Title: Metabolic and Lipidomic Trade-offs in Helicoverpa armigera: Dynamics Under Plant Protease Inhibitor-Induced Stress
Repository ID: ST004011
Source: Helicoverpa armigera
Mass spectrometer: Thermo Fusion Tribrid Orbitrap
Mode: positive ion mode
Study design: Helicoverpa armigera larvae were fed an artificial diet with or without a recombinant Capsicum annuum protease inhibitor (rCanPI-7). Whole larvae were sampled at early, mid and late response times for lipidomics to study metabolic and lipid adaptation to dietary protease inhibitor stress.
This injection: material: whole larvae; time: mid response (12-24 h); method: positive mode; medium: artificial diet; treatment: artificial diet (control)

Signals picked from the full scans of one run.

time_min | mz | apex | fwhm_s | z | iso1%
8.67 | 322.3107 | 8.3e4 | 15 | - | -
8.67 | 580.4347 | 8.2e4 | 15 | - | -
8.67 | 928.5403 | 8.1e4 | 35 | - | -
8.67 | 774.5290 | 6.1e4 | 26 | - | -
8.67 | 605.4654 | 4.3e4 | 17 | - | -
8.70 | 874.5451 | 6.1e5 | 18 | 1 | 54
8.70 | 768.5137 | 3.0e5 | 9 | 1 | 52
8.70 | 689.4764 | 1.3e5 | 20 | 1 | 48
8.70 | 431.1931 | 1.3e5 | 15 | - | -
8.70 | 695.5580 | 1.0e5 | 13 | 1 | 42
8.70 | 857.5187 | 9.7e4 | 17 | 1 | 51
8.70 | 383.3522 | 9.5e4 | 11 | - | -
8.70 | 431.2015 | 9.0e4 | 13 | - | -
8.70 | 393.3727 | 6.8e4 | 17 | - | -
8.70 | 789.5347 | 5.9e4 | 18 | 2 | 82
8.70 | 595.4337 | 5.1e4 | 23 | - | -
8.70 | 811.5482 | 4.5e4 | 18 | - | -
8.74 | 756.5185 | 4.7e5 | 20 | 1 | 53
8.74 | 647.5129 | 4.4e5 | 17 | 1 | 39
8.74 | 395.3675 | 7.6e4 | 20 | - | -
8.74 | 416.1559 | 5.6e4 | 11 | - | -
8.74 | 767.5223 | 5.3e4 | 28 | 2 | 97
8.74 | 702.2146 | 5.1e4 | 13 | - | -
8.74 | 701.9840 | 4.5e4 | 24 | - | -
8.77 | 683.4982 | 1.6e5 | 15 | 1 | 39
8.77 | 580.4579 | 8.0e4 | 9 | - | -
8.77 | 415.1475 | 7.6e4 | 9 | - | -
8.77 | 745.5077 | 7.2e4 | 20 | - | -
8.77 | 879.5004 | 7.0e4 | 11 | 1 | 55
8.77 | 484.4397 | 5.9e4 | 22 | - | -
8.77 | 615.4870 | 5.7e4 | 35 | - | -
8.77 | 508.4586 | 4.2e4 | 24 | - | -
8.80 | 510.4886 | 2.3e5 | 26 | 1 | 38
8.80 | 441.2978 | 1.9e5 | 33 | 1 | 31
8.80 | 806.4977 | 7.3e4 | 20 | 1 | 52
8.80 | 409.3291 | 5.2e4 | 9 | - | -
8.83 | 574.3777 | 1.1e6 | 15 | 1 | 35
8.83 | 663.5322 | 6.6e5 | 15 | 1 | 41
8.83 | 419.3159 | 3.1e5 | 35 | 1 | 31
8.83 | 591.4045 | 1.9e5 | 13 | 1 | 25
8.83 | 596.4527 | 1.6e5 | 11 | - | -
8.83 | 707.4982 | 1.3e5 | 15 | 1 | 47
8.83 | 579.3332 | 6.6e4 | 13 | - | -
8.83 | 723.4955 | 6.5e4 | 26 | 2 | 88
8.83 | 601.3152 | 6.3e4 | 11 | - | -
8.83 | 688.5209 | 4.2e4 | 17 | - | -
8.86 | 685.5161 | 9.4e5 | 13 | 1 | 47
8.86 | 740.5234 | 5.8e5 | 18 | 1 | 46
8.86 | 405.2749 | 4.0e5 | 13 | 1 | 26
8.86 | 746.0104 | 4.9e4 | 26 | - | -
8.89 | 297.2788 | 3.4e5 | 15 | 1 | 23
8.89 | 468.4778 | 3.4e5 | 17 | 1 | 34
8.89 | 784.4915 | 3.3e5 | 11 | 1 | 48
8.89 | 826.5392 | 2.1e5 | 15 | 1 | 53
8.89 | 782.4979 | 1.8e5 | 13 | 1 | 42
8.89 | 612.4478 | 1.1e5 | 7 | - | -
8.89 | 265.2526 | 8.4e4 | 15 | - | -
8.89 | 618.5461 | 6.7e4 | 13 | - | -
8.89 | 617.4033 | 6.6e4 | 13 | - | -
8.89 | 558.3831 | 6.0e4 | 13 | - | -
8.89 | 433.3676 | 4.8e4 | 11 | - | -
8.89 | 507.4202 | 4.7e4 | 13 | - | -
8.89 | 701.4824 | 4.6e4 | 20 | - | -
8.92 | 536.5042 | 7.3e5 | 13 | 1 | 40
8.92 | 403.3548 | 7.0e5 | 15 | 1 | 31
8.92 | 579.4998 | 1.9e5 | 24 | 1 | 32
8.92 | 365.3779 | 8.2e4 | 13 | - | -
8.92 | 419.3280 | 5.6e4 | 11 | - | -
8.92 | 600.5570 | 5.1e4 | 13 | - | -
8.95 | 398.3994 | 3.8e5 | 15 | 1 | 24
8.95 | 425.4104 | 1.1e5 | 11 | - | -
8.95 | 426.4308 | 1.0e5 | 15 | - | -
8.95 | 760.5498 | 6.5e4 | 52 | 1 | 46
8.95 | 393.3365 | 6.3e4 | 13 | - | -
8.95 | 571.4941 | 5.5e4 | 22 | - | -
8.95 | 688.5694 | 5.3e4 | 9 | - | -
8.95 | 553.4838 | 5.1e4 | 44 | - | -
8.95 | 541.4303 | 4.9e4 | 7 | - | -
8.98 | 731.4952 | 4.9e5 | 17 | 1 | 44
8.98 | 398.3451 | 2.7e5 | 15 | 1 | 37
8.98 | 799.4833 | 1.9e5 | 15 | 1 | 48
8.98 | 936.6206 | 1.9e5 | 11 | 1 | 62
8.98 | 786.5292 | 1.5e5 | 13 | 1 | 47
8.98 | 867.4706 | 1.3e5 | 15 | 1 | 59
8.98 | 558.4606 | 1.0e5 | 26 | - | -
8.98 | 687.5036 | 9.7e4 | 7 | 1 | 62
8.98 | 659.5136 | 9.7e4 | 22 | 1 | 52
8.98 | 935.4584 | 8.9e4 | 15 | 1 | 51
8.98 | 778.5605 | 8.8e4 | 9 | - | -
8.98 | 789.4542 | 6.9e4 | 15 | 1 | 54
8.98 | 1003.4458 | 5.9e4 | 13 | 1 | 43
8.98 | 857.4418 | 4.9e4 | 13 | - | -
8.98 | 447.3471 | 4.2e4 | 29 | - | -
9.01 | 500.4678 | 1.3e5 | 22 | - | -
9.01 | 429.3366 | 1.0e5 | 15 | - | -
9.01 | 479.4098 | 6.3e4 | 13 | - | -
9.01 | 519.4030 | 4.9e4 | 15 | - | -
9.01 | 620.4945 | 4.4e4 | 28 | - | -
9.04 | 752.5234 | 5.7e5 | 18 | 1 | 45
9.04 | 760.4927 | 1.6e5 | 13 | 1 | 39
